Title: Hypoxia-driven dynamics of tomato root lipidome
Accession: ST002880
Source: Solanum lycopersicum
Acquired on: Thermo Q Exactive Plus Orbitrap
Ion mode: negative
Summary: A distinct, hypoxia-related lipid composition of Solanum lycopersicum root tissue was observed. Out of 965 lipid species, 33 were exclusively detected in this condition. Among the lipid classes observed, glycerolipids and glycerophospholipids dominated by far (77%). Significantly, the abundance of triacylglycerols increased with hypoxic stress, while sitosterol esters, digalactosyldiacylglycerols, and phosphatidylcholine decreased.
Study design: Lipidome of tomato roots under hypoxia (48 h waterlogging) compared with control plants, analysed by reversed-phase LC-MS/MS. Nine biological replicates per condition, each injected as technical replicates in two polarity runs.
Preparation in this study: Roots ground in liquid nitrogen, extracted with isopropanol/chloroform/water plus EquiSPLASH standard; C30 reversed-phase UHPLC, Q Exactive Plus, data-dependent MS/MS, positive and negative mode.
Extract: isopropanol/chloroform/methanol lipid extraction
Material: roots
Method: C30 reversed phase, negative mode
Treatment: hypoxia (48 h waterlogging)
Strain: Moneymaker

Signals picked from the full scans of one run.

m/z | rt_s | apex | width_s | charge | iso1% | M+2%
112.9803 | 1904 | 2.7e5 | 60 | - | - | -
483.1958 | 1904 | 8.5e4 | 367 | 1 | 38 | -
525.8793 | 1904 | 6.0e4 | 217 | - | - | -
112.9715 | 1909 | 5.4e4 | 28 | - | - | -
113.0235 | 1910 | 3.1e5 | 10 | - | - | -
353.2125 | 1915 | 2.6e5 | 625 | - | - | -
152.9948 | 1915 | 6.7e4 | 683 | - | - | -
112.9721 | 1920 | 7.0e4 | 21 | - | - | -
211.8457 | 1920 | 5.8e4 | 44 | - | - | -
112.9450 | 1922 | 2.8e5 | 18 | - | - | -
407.1690 | 1922 | 2.2e5 | 487 | - | - | -
158.8921 | 1925 | 8.2e4 | 57 | - | - | -
113.0230 | 1926 | 3.5e5 | 15 | - | - | -
211.0972 | 1926 | 6.2e4 | 209 | - | - | -
460.8872 | 1931 | 1.1e5 | 307 | - | - | -
325.8442 | 1931 | 7.4e4 | 225 | - | - | -
112.9459 | 1935 | 2.6e5 | 6 | - | - | -
112.9974 | 1935 | 8.3e4 | 24 | - | - | -
529.8743 | 1943 | 6.2e4 | 188 | - | - | -
112.9807 | 1946 | 2.9e5 | 60 | - | - | -
527.8738 | 1949 | 3.2e5 | 394 | 1 | 46 | -
112.9445 | 1954 | 2.3e5 | 10 | - | - | -
112.9976 | 1954 | 8.3e4 | 29 | - | - | -
285.0318 | 1954 | 5.6e4 | 68 | - | - | -
527.4669 | 1957 | 8.1e4 | 431 | 1 | 49 | -
427.9484 | 1957 | 5.4e4 | 214 | - | - | -
113.0238 | 1959 | 3.0e5 | 19 | - | - | -
223.0456 | 1959 | 9.1e4 | 970 | - | - | -
112.9458 | 1960 | 2.8e5 | 31 | - | - | -
207.8363 | 1960 | 1.8e5 | 449 | - | - | -
111.0074 | 1960 | 7.8e4 | 37 | - | - | -
149.0234 | 1960 | 6.1e4 | 537 | - | - | -
438.2095 | 1962 | 2.6e5 | 474 | - | - | -
158.8921 | 1964 | 8.7e4 | 11 | - | - | -
208.1419 | 1965 | 5.2e4 | 39 | - | - | -
112.9804 | 1973 | 2.9e5 | 37 | - | - | -
112.9443 | 1975 | 2.0e5 | 8 | - | - | -
113.0231 | 1977 | 3.5e5 | 16 | - | - | -
357.7821 | 1978 | 5.5e4 | 230 | - | - | -
371.8339 | 1983 | 6.4e4 | 19 | - | - | -
